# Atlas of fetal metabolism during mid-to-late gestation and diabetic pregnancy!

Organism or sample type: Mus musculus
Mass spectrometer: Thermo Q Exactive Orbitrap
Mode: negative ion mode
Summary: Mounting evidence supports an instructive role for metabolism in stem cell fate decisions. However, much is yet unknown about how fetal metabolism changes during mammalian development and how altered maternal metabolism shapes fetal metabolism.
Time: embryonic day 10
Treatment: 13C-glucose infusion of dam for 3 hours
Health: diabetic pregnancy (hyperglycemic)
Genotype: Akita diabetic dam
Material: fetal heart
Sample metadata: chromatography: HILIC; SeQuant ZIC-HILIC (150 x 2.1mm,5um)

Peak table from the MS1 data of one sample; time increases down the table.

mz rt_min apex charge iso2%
202.952 18.31 4.6e5 - -
377.901 18.31 4.2e5 - -
727.777 18.31 4.2e5 - -
270.978 18.31 3.9e5 - -
188.870 18.31 3.7e5 - -
143.006 18.31 3.6e5 - -
895.365 18.31 3.4e5 - -
100.957 18.31 3.4e5 - -
724.771 18.31 3.4e5 - -
811.760 18.31 3.4e5 - -
188.903 18.31 3.2e5 - -
683.773 18.31 3.2e5 - -
408.882 18.31 3.2e5 - -
73.976 18.31 3.1e5 - -
758.780 18.31 3.0e5 - -
100.970 18.31 2.9e5 - -
227.947 18.31 2.9e5 - -
388.886 18.31 2.9e5 - -
931.189 18.31 2.7e5 - -
747.787 18.31 2.7e5 - -
637.292 18.31 2.6e5 - -
367.857 18.31 2.6e5 - -
367.960 18.31 2.6e5 - -
355.901 18.31 2.5e5 - -
261.917 18.31 2.5e5 - -
400.655 18.31 2.4e5 - -
76.198 18.31 2.4e5 - -
83.724 18.31 2.3e5 - -
248.971 18.31 2.3e5 - -
245.958 18.31 2.2e5 - -
750.261 18.31 2.1e5 - -
188.924 18.31 1.9e5 - -
290.932 18.31 1.9e5 - -
380.890 18.31 1.8e5 - -
814.235 18.31 1.8e5 - -
505.847 18.31 1.8e5 - -
241.921 18.31 1.8e5 - -
309.950 18.31 1.7e5 - -
73.976 18.31 1.7e5 - -
246.897 18.31 1.7e5 - -
85.750 18.31 1.6e5 - -
788.087 18.31 1.6e5 - -
206.870 18.31 1.5e5 - -
390.378 18.31 1.5e5 - -
76.197 18.31 1.5e5 - -
184.900 18.31 1.5e5 - -
72.533 18.31 1.3e5 - -
182.988 18.36 5.2e5 - -
109.984 18.36 5.0e5 - -
164.977 18.36 4.9e5 - -
125.979 18.36 4.2e5 - -
454.351 18.36 4.0e5 2 -
286.924 18.36 3.9e5 - -
100.981 18.36 3.7e5 - -
663.804 18.36 3.6e5 - -
274.925 18.36 3.2e5 - -
100.217 18.36 2.8e5 - -
468.854 18.36 2.7e5 - -
211.952 18.36 2.5e5 - -
710.270 18.36 2.4e5 - -
347.907 18.36 2.3e5 - -
294.870 18.36 2.2e5 - -
610.822 18.36 2.1e5 - -
992.687 18.36 2.0e5 - -
248.996 18.36 1.9e5 - -
140.932 18.36 1.9e5 - -
279.929 18.36 1.8e5 - -
142.995 18.36 1.8e5 - -
961.688 18.36 1.8e5 - -
507.332 18.36 1.7e5 - -
196.955 18.36 1.5e5 - -
121.982 18.36 1.1e5 - -
164.954 18.36 1.1e5 - -
312.849 18.36 1.0e5 - -
972.679 18.41 3.1e5 - -
122.948 18.41 2.5e5 - -
122.959 18.41 2.5e5 - -
184.994 18.41 2.3e5 - -
144.993 18.41 2.2e5 - -
484.830 18.41 1.5e5 - -
100.974 18.46 4.0e5 - -
131.966 18.46 3.0e5 - -
122.972 18.46 2.5e5 - -
215.950 18.46 1.2e5 - -
100.988 18.51 4.3e5 - -
339.898 18.51 2.9e5 - -
228.905 18.51 2.6e5 - -
166.964 18.51 2.2e5 - -
832.710 18.51 2.0e5 - -
100.996 18.56 5.3e5 - -
693.758 18.56 5.1e5 - -
567.800 18.56 4.8e5 - -
726.746 18.56 4.5e5 - -
587.795 18.56 4.3e5 - -
640.777 18.56 3.9e5 - -
409.356 18.56 3.6e5 - -
356.374 18.56 3.0e5 - -
662.773 18.56 2.9e5 - -
609.790 18.56 1.6e5 - -
596.821 18.56 1.2e5 - -
